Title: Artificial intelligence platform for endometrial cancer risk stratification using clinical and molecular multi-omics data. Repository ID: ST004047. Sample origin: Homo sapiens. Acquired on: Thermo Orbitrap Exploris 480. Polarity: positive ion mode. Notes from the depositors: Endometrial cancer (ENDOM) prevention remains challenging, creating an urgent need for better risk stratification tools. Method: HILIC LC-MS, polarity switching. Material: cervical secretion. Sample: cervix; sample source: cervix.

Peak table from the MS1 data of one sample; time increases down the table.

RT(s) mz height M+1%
152 583.076 4.4e5 -
152 84.081 1.6e6 8
152 103.131 9.0e5 -
152 642.418 4.4e5 77
152 104.107 4.1e5 -
152 844.620 3.5e5 -
152 874.667 3.4e5 53
153 776.557 1.1e6 51
153 878.698 5.7e5 -
153 902.628 4.2e5 -
153 605.063 2.7e5 -
154 286.311 1.5e6 22
154 713.067 1.3e6 -
154 791.578 1.2e6 -
154 774.541 1.0e6 54
154 780.591 6.4e5 55
154 980.080 4.6e5 -
154 576.879 4.1e5 40
154 788.556 3.9e5 -
154 454.202 2.6e5 -
154 818.605 2.1e6 59
154 848.654 1.1e6 59
154 749.530 1.1e6 -
154 778.574 6.4e5 -
154 228.232 3.7e5 -
155 750.542 2.4e6 52
155 816.589 7.8e5 54
155 846.636 5.3e5 -
155 85.175 3.4e5 -
155 887.609 3.2e5 -
155 598.085 2.9e5 -
155 856.583 2.9e5 -
155 288.290 2.4e5 -
156 588.239 1.1e6 48
156 765.562 4.1e5 -
156 851.671 4.0e5 -
156 385.274 2.7e5 -
156 607.061 2.4e5 -
156 748.527 2.2e6 -
156 361.273 5.9e5 -
